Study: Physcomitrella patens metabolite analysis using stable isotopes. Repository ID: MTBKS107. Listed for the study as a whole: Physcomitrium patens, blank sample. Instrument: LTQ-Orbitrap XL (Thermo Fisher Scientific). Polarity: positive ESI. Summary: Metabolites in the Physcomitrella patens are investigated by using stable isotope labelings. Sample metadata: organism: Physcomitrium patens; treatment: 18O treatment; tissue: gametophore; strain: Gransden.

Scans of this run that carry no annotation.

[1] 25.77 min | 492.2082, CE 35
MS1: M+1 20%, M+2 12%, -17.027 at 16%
M/Z        Abund
---------------------
163.114    83
191.113    119
209.087    104
226.941    443
420.982    43
438.992    73
450.784    29
457.036    1000
474.134    118
474.867    78

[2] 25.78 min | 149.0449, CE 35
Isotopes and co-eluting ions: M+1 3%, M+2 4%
M/Z        Abund
---------------------
120.986    54
133.015    1000

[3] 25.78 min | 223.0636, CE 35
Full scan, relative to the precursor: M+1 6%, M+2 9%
M/Z        Abund
---------------------
182.942    131
207.090    61
208.046    1000
209.154    23
210.049    91

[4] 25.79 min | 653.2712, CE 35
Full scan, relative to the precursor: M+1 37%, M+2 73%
M/Z        Abund
---------------------
414.180    18
416.098    13
498.252    22
500.046    19
516.127    24
607.225    111
617.342    27
625.330    18
633.274    55
635.195    1000

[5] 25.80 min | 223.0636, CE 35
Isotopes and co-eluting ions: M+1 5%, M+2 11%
M/Z        Abund
---------------------
183.014    29
207.112    1000
208.080    175
209.045    105
210.097    24

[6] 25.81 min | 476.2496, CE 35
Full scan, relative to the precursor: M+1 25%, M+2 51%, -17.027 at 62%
M/Z        Abund
---------------------
193.089    388
211.049    324
422.962    43
439.928    114
441.008    485
455.860    23
456.939    27
458.242    280
458.938    1000
461.408    47

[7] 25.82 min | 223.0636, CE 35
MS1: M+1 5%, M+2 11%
M/Z        Abund
---------------------
183.043    153
200.932    13
207.258    84
208.053    1000
209.129    10
210.111    96

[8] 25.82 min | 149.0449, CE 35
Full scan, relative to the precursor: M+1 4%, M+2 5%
M/Z        Abund
---------------------
107.204    20
121.110    28
133.083    1000

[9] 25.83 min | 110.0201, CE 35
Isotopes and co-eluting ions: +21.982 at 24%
M/Z        Abund
---------------------
80.080     28
107.064    12
108.072    23
110.023    1000

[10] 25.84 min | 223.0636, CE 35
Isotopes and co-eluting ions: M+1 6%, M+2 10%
M/Z        Abund
---------------------
182.979    29
207.099    1000
208.095    169
209.015    99
210.090    25

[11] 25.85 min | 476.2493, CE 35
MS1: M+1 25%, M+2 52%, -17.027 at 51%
M/Z        Abund
---------------------
175.178    551
193.166    318
211.136    433
249.062    48
405.233    26
422.368    26
423.189    81
440.780    650
458.244    321
459.108    1000

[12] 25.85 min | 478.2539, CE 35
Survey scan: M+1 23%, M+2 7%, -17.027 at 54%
M/Z        Abund
---------------------
175.228    727
193.112    425
195.130    76
211.241    121
213.123    482
425.120    118
436.875    56
442.925    772
460.172    598
461.001    1000

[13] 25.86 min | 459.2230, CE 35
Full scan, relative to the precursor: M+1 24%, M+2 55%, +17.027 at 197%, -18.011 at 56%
M/Z        Abund
---------------------
133.160    279
175.196    1000
193.048    887
211.105    962
394.919    90
405.280    137
423.030    277
440.516    241
441.163    894
443.134    218

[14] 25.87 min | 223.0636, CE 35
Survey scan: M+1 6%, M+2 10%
M/Z        Abund
---------------------
183.029    145
200.932    12
206.069    10
208.109    1000
210.059    97

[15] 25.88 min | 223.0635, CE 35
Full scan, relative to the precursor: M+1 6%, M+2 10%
M/Z        Abund
---------------------
182.959    31
207.061    1000
208.093    189
209.050    101
210.109    19

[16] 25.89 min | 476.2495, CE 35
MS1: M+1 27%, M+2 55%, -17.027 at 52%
M/Z        Abund
---------------------
175.176    537
193.018    343
211.101    419
249.142    29
422.991    89
440.124    108
440.974    482
458.209    277
459.020    1000
461.319    37

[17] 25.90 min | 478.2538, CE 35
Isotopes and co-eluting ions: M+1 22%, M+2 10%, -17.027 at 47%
M/Z        Abund
---------------------
175.173    722
193.065    525
211.142    168
213.151    420
251.134    95
424.986    210
441.841    169
442.966    704
460.274    664
461.081    1000

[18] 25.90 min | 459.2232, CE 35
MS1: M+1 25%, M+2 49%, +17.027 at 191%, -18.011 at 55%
M/Z        Abund
---------------------
175.217    716
193.209    689
209.178    188
211.185    628
404.958    140
417.776    149
423.049    221
441.058    1000
442.048    205
442.959    157

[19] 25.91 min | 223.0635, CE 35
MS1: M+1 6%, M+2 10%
M/Z        Abund
---------------------
183.054    140
208.105    1000
209.071    14
210.080    99

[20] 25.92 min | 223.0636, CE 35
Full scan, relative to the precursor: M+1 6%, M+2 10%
M/Z        Abund
---------------------
183.020    35
207.113    1000
208.079    197
209.043    105
210.119    21

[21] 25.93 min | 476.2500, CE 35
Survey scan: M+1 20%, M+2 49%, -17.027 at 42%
M/Z        Abund
---------------------
193.139    480
211.145    258
423.336    65
439.502    120
440.300    140
440.961    505
456.123    89
457.313    62
458.340    599
458.980    1000

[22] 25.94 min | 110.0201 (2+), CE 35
M/Z        Abund
---------------------
89.625     1000
98.332     173

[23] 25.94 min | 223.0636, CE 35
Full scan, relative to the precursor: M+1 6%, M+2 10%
M/Z        Abund
---------------------
182.962    165
207.229    86
208.111    1000
209.088    14
210.154    111

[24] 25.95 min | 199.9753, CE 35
M/Z        Abund
---------------------
158.949    1000
176.963    32

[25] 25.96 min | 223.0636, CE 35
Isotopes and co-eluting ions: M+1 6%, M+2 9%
M/Z        Abund
---------------------
183.027    33
207.024    1000
208.161    209
209.070    95
209.998    21

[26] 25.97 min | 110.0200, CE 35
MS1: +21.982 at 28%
M/Z        Abund
---------------------
67.916     123
68.994     1000
104.953    843
108.148    458

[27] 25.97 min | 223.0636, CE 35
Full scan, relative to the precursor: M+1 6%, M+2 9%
M/Z        Abund
---------------------
183.033    166
200.795    18
208.107    1000
209.021    13
210.116    125

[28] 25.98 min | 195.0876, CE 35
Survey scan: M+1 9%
M/Z        Abund
---------------------
136.134    113
138.056    398
151.165    36
152.122    97
154.933    1000
160.040    46
164.156    47
168.158    99
178.110    75
179.121    31

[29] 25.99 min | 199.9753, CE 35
M/Z        Abund
---------------------
74.083     70
100.115    28
158.976    1000
176.834    38
182.169    11

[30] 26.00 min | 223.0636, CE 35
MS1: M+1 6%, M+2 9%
M/Z        Abund
---------------------
183.039    27
207.105    1000
208.143    177
209.051    95
210.015    19

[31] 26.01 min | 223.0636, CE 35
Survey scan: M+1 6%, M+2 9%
M/Z        Abund
---------------------
183.016    124
207.095    62
208.104    1000
210.012    93

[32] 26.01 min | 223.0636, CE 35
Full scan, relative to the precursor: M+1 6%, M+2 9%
M/Z        Abund
---------------------
183.103    26
184.007    51
207.127    34
208.260    33
209.098    1000
211.005    89

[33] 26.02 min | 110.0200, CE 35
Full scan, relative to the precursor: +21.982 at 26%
M/Z        Abund
---------------------
87.580     11
89.586     1000
98.480     229

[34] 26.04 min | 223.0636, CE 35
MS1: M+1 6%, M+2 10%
M/Z        Abund
---------------------
183.095    31
207.103    1000
208.079    187
209.034    106
210.095    17

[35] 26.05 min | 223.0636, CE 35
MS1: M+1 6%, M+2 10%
M/Z        Abund
---------------------
182.986    137
207.227    91
208.089    1000
209.148    16
210.063    94

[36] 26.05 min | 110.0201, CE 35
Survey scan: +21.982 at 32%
M/Z        Abund
---------------------
89.645     1000
98.469     307

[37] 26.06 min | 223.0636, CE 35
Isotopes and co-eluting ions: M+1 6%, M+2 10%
M/Z        Abund
---------------------
184.009    44
207.185    35
209.050    1000
211.033    116

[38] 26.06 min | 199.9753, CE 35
M/Z        Abund
---------------------
74.101     66
158.936    1000
176.914    30

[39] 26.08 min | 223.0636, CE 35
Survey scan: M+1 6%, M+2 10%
M/Z        Abund
---------------------
182.916    32
207.075    1000
208.079    212
209.095    102
210.037    19

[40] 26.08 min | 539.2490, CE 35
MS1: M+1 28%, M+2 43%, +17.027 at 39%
M/Z        Abund
---------------------
153.122    17
199.154    11
273.184    166
291.198    1000
477.048    38
493.292    18
497.411    11
503.072    62
518.803    16
521.037    111

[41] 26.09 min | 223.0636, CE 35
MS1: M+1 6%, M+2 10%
M/Z        Abund
---------------------
182.935    169
200.902    11
207.218    82
208.075    1000
209.154    15
210.053    100

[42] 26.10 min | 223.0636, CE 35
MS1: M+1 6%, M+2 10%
M/Z        Abund
---------------------
184.118    48
207.149    28
209.071    1000
211.051    96

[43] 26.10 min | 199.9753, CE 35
M/Z        Abund
---------------------
74.070     70
158.954    1000
176.913    29

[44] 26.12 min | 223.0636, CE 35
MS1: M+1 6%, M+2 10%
M/Z        Abund
---------------------
182.964    28
207.069    1000
208.066    195
209.061    104
210.019    20

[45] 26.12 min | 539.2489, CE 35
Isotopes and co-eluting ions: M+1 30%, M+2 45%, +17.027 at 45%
M/Z        Abund
---------------------
153.154    28
197.134    13
255.263    43
273.214    143
291.169    1000
477.030    19
503.218    60
520.715    82
521.727    13

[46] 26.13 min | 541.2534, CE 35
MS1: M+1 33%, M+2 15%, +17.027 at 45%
M/Z        Abund
---------------------
215.200    17
255.290    53
273.048    117
275.255    49
291.180    136
293.097    1000
464.143    16
505.062    109
521.543    33
522.920    161

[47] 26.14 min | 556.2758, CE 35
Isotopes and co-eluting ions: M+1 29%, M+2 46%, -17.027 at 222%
M/Z        Abund
---------------------
291.233    162
372.064    111
512.478    88
518.389    102
520.052    169
520.895    149
536.347    115
538.396    1000
539.109    629
541.118    103

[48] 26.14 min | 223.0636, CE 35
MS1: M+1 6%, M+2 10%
M/Z        Abund
---------------------
183.067    118
200.877    12
207.199    73
208.072    1000
210.065    96

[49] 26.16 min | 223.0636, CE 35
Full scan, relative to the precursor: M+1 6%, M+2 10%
M/Z        Abund
---------------------
183.094    34
207.074    1000
208.138    189
209.039    99
210.136    21

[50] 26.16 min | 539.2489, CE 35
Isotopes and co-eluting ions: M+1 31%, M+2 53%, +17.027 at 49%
M/Z        Abund
---------------------
215.215    20
255.171    51
273.193    178
291.096    1000
377.381    15
497.811    16
503.257    53
519.132    24
520.908    132
530.262    17

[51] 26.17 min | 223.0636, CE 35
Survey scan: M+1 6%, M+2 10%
M/Z        Abund
---------------------
182.979    141
207.213    79
208.082    1000
209.179    15
210.052    96

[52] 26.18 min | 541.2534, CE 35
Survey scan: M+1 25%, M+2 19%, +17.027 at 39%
M/Z        Abund
---------------------
273.153    174
275.206    125
291.221    164
293.048    1000
496.686    40
505.132    83
519.205    53
522.631    77
523.237    119
531.869    71

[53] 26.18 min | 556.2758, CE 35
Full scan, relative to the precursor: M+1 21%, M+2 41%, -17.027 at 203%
M/Z        Abund
---------------------
365.297    75
509.943    98
511.395    95
520.231    124
524.572    86
527.932    98
536.447    154
538.517    1000
545.828    87
547.069    208

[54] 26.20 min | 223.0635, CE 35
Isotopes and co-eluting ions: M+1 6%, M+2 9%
M/Z        Abund
---------------------
183.069    25
207.100    1000
208.139    180
209.070    95
210.090    21

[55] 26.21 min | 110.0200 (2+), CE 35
M/Z        Abund
---------------------
89.650     1000
98.441     200

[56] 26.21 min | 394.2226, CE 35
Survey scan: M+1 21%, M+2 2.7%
M/Z        Abund
---------------------
148.086    23
219.275    11
247.261    104
265.234    48
325.356    13
330.365    23
348.167    123
352.943    16
376.182    1000
384.471    15

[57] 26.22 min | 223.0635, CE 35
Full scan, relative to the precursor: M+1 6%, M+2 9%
M/Z        Abund
---------------------
182.948    157
200.929    13
207.115    58
208.112    1000
209.221    15
210.102    101

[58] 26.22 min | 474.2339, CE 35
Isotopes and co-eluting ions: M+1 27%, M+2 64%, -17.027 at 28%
M/Z        Abund
---------------------
173.171    264
191.165    1000
209.065    394
248.903    53
438.396    179
439.010    331
454.099    55
456.259    770
456.980    596
465.154    66

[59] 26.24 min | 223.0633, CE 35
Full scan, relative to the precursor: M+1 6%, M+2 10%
M/Z        Abund
---------------------
183.066    35
207.068    1000
208.114    202
209.061    102
210.127    20

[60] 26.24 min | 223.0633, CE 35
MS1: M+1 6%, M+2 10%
M/Z        Abund
---------------------
183.080    146
200.887    11
207.192    83
208.114    1000
209.222    15
210.049    102

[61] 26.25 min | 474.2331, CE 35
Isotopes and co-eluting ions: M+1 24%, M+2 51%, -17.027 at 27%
M/Z        Abund
---------------------
191.190    1000
209.181    280
393.120    114
428.126    102
432.812    99
438.449    274
439.151    304
455.242    77
456.160    703
456.908    777

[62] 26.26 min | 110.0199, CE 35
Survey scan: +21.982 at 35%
M/Z        Abund
---------------------
89.635     1000
98.439     196

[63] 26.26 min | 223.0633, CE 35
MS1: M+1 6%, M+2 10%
M/Z        Abund
---------------------
184.130    48
207.115    32
208.140    27
209.100    1000
210.937    116

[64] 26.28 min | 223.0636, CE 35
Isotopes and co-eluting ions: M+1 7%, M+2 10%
M/Z        Abund
---------------------
183.041    32
207.052    1000
208.058    197
209.069    112
210.108    23

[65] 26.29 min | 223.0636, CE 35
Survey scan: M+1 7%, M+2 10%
M/Z        Abund
---------------------
182.937    147
208.084    1000
209.918    125

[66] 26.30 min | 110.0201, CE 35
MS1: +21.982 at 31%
M/Z        Abund
---------------------
69.025     286
82.081     436
82.987     1000
84.088     318
104.998    795
107.973    297

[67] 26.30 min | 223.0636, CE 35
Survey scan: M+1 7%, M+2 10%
M/Z        Abund
---------------------
184.117    35
207.133    31
209.073    1000
211.039    99

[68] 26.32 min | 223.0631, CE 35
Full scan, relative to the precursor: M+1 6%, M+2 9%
M/Z        Abund
---------------------
183.008    36
207.128    1000
208.106    186
209.082    92
210.139    19

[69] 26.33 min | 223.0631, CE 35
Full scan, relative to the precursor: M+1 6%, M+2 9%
M/Z        Abund
---------------------
182.981    154
200.964    11
207.067    71
208.121    1000
209.241    16
210.101    89

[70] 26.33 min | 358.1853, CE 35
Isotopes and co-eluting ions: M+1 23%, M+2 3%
M/Z        Abund
---------------------
165.053    24
211.037    201
229.031    57
295.196    33
312.133    146
313.031    19
316.946    34
322.100    25
340.160    1000
341.002    23

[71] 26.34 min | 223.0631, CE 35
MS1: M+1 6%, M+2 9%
M/Z        Abund
---------------------
183.231    26
184.040    42
207.150    32
209.062    1000
210.141    11
211.104    105

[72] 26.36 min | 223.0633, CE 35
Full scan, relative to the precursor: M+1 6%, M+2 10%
M/Z        Abund
---------------------
183.025    31
207.153    1000
208.100    189
209.036    99
210.166    23

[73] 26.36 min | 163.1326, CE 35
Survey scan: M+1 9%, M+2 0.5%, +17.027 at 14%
M/Z        Abund
---------------------
89.067     299
101.105    94
107.054    1000
145.130    37

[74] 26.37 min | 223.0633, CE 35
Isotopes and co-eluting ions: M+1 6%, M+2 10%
M/Z        Abund
---------------------
182.961    146
194.121    10
208.070    1000
209.085    13
210.064    96

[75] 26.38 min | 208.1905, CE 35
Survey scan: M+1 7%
M/Z        Abund
---------------------
166.085    66
167.077    493
180.134    85
184.832    103
190.085    92
191.134    126
192.092    1000
193.089    687
194.068    190
195.098    69

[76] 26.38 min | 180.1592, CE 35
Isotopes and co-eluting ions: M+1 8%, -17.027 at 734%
M/Z        Abund
---------------------
90.126     25
97.932     18
108.133    21
112.090    35
132.072    12
139.019    95
141.903    12
160.040    13
163.198    1000
165.085    15

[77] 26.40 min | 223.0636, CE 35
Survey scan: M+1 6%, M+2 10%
M/Z        Abund
---------------------
183.095    30
207.062    1000
208.117    190
209.048    98
209.986    16

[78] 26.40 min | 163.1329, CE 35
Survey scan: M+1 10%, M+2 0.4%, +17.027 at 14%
M/Z        Abund
---------------------
89.026     302
100.989    77
107.001    1000
145.069    41

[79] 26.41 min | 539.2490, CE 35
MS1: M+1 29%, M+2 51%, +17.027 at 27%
M/Z        Abund
---------------------
153.104    10
197.160    19
215.244    28
255.253    41
273.252    230
291.119    1000
502.852    17
520.412    21
521.175    129

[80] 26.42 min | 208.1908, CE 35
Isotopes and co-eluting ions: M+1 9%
M/Z        Abund
---------------------
152.152    90
166.914    542
179.958    67
184.935    63
187.169    60
190.175    182
191.013    85
192.091    1000
193.123    547
194.137    93

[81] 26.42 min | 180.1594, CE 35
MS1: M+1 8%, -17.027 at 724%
M/Z        Abund
---------------------
88.065     40
90.002     42
111.956    90
138.103    53
139.133    156
151.143    19
157.052    16
163.094    1000
165.157    31
167.839    33

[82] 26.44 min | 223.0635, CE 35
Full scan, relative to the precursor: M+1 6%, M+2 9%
M/Z        Abund
---------------------
183.021    22
207.115    1000
208.148    164
209.080    80
210.071    16

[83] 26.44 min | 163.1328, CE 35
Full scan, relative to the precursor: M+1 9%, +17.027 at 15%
M/Z        Abund
---------------------
89.123     304
101.107    84
107.146    1000
145.116    42

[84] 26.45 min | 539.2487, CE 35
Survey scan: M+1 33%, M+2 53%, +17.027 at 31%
M/Z        Abund
---------------------
197.158    50
213.200    11
215.240    56
255.259    51
273.239    245
291.106    1000
455.241    18
503.055    14
520.509    46
521.238    95

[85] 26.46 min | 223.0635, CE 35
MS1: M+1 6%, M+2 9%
M/Z        Abund
---------------------
183.065    137
200.886    13
207.155    68
208.109    1000
210.092    97

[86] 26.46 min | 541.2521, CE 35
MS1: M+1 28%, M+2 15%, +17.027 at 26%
M/Z        Abund
---------------------
197.167    22
199.210    27
215.178    20
255.237    26
273.211    189
275.240    61
291.153    93
293.085    688
457.221    36
523.152    1000

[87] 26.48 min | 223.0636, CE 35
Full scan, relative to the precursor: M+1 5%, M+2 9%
M/Z        Abund
---------------------
183.129    28
207.064    1000
208.156    196
209.053    89
209.994    23

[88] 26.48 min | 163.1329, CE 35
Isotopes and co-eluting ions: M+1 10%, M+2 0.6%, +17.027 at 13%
M/Z        Abund
---------------------
89.052     322
101.097    82
107.063    1000
121.109    10
145.062    53

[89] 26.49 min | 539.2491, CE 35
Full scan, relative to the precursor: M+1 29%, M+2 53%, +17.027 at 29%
M/Z        Abund
---------------------
179.225    26
197.226    179
199.217    24
207.180    117
215.103    28
233.153    33
273.276    323
291.134    1000
455.233    66
521.130    285

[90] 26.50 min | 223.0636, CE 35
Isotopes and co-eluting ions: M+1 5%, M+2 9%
M/Z        Abund
---------------------
183.081    143
200.905    11
207.249    74
208.127    1000
209.176    12
210.050    96

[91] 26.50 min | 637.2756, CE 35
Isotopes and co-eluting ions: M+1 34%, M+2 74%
M/Z        Abund
---------------------
398.134    12
468.259    20
470.334    41
482.300    26
500.153    31
591.393    35
609.178    35
617.317    115
619.228    1000

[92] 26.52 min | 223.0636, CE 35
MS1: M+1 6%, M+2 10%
M/Z        Abund
---------------------
182.944    32
207.107    1000
208.085    189
209.053    93
210.030    21

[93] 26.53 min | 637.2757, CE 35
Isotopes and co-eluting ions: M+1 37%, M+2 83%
M/Z        Abund
---------------------
398.293    13
468.439    11
470.268    57
482.278    15
500.105    18
591.438    34
609.252    38
617.169    123
619.342    1000

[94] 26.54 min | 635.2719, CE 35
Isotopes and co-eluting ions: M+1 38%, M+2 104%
M/Z        Abund
---------------------
398.160    23
468.166    61
480.213    28
498.225    15
589.111    38
607.159    31
617.235    1000

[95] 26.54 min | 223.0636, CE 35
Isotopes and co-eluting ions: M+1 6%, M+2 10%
M/Z        Abund
---------------------
183.023    117
207.175    82
208.090    1000
209.127    15
210.108    88

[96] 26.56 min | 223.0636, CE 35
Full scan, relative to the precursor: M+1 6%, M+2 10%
M/Z        Abund
---------------------
182.958    31
207.079    1000
208.073    197
209.070    100
210.048    19

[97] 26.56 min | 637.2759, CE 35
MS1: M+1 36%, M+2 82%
M/Z        Abund
---------------------
468.298    23
470.282    63
482.356    36
500.193    17
591.258    25
608.681    10
609.355    29
617.306    139
619.198    1000

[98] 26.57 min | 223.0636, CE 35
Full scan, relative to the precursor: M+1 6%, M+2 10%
M/Z        Abund
---------------------
182.945    134
207.241    95
208.080    1000
209.126    15
210.122    102

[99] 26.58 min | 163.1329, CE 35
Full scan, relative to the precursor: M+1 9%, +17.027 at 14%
M/Z        Abund
---------------------
89.115     295
101.072    79
107.030    1000
117.083    16
122.075    12
135.148    47
145.183    110
151.019    11
154.146    11

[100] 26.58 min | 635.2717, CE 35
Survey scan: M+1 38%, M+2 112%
M/Z        Abund
---------------------
468.254    69
480.298    23
498.261    15
589.368    31
607.285    46
617.298    1000

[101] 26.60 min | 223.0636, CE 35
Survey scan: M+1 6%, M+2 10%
M/Z        Abund
---------------------
183.095    24
207.094    1000
208.146    202
209.080    90
210.099    19

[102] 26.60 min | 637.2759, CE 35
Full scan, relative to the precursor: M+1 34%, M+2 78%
M/Z        Abund
---------------------
468.243    20
470.207    56
482.208    27
500.196    17
589.166    12
591.365    41
609.316    43
617.256    131
619.187    1000

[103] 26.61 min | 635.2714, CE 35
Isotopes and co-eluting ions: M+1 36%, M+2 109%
M/Z        Abund
---------------------
468.148    76
480.166    21
498.130    20
589.299    38
607.194    48
617.273    1000

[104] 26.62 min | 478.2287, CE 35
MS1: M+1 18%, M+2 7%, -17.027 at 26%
M/Z        Abund
---------------------
213.067    367
303.281    39
380.984    102
407.181    537
425.105    701
436.787    36
441.844    125
442.940    1000
460.139    340
461.048    309

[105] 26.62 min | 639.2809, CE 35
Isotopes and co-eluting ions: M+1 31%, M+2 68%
M/Z        Abund
---------------------
400.293    12
470.230    36
472.343    45
484.360    21
502.309    18
591.321    15
593.267    34
611.311    49
619.272    209
621.271    1000

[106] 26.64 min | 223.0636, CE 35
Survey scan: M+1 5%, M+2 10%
M/Z        Abund
---------------------
182.985    25
207.076    1000
208.167    197
209.055    100
210.017    19

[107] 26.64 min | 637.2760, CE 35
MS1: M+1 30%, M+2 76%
M/Z        Abund
---------------------
398.267    18
468.219    19
470.396    47
482.206    31
500.264    16
589.151    14
591.357    38
609.211    68
617.203    126
619.246    1000

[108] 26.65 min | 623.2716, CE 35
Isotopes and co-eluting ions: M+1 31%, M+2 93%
M/Z        Abund
---------------------
440.249    12
442.348    26
460.234    54
468.219    93
486.331    51
561.352    23
577.357    60
587.144    125
605.168    1000

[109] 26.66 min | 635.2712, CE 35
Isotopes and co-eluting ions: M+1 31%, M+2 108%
M/Z        Abund
---------------------
398.250    12
468.285    59
480.217    28
498.239    18
589.266    26
607.172    75
617.281    1000

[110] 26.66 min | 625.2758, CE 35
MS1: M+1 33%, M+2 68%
M/Z        Abund
---------------------
460.353    23
462.366    66
470.140    107
488.199    44
579.250    96
587.225    26
589.121    123
605.213    95
606.772    153
607.379    1000

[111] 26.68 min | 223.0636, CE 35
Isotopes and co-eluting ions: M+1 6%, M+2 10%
M/Z        Abund
---------------------
183.089    26
207.081    1000
208.137    204
209.075    92
210.106    22

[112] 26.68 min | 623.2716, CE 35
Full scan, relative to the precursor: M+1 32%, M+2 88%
M/Z        Abund
---------------------
440.225    11
442.209    28
460.277    59
468.235    98
486.288    59
561.277    17
577.341    86
587.140    118
605.131    1000

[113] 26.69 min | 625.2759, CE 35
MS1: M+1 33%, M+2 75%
M/Z        Abund
---------------------
442.293    21
460.396    23
462.260    41
470.282    78
488.315    38
563.436    19
579.242    83
589.213    110
605.221    72
607.208    1000

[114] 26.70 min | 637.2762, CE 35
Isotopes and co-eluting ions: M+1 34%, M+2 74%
M/Z        Abund
---------------------
468.195    25
470.261    57
482.312    34
500.180    18
589.352    11
591.383    44
609.331    45
617.235    130
619.241    1000

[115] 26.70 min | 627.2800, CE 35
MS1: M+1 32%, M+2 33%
M/Z        Abund
---------------------
444.229    18
462.314    51
464.263    17
472.132    82
490.093    53
563.267    11
581.291    93
591.232    118
607.158    101
609.273    1000

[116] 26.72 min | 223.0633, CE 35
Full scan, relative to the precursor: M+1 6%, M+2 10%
M/Z        Abund
---------------------
182.986    25
207.104    1000
208.095    176
209.047    101
210.071    18

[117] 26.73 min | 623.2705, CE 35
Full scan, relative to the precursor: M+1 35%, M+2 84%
M/Z        Abund
---------------------
440.303    10
442.273    38
460.335    66
468.074    97
486.125    46
561.269    12
577.293    80
587.252    116
605.198    1000

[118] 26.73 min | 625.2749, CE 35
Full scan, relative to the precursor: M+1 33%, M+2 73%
M/Z        Abund
---------------------
442.176    21
444.383    21
460.181    15
462.312    39
470.027    83
488.260    44
579.217    76
589.180    100
605.184    65
607.200    1000
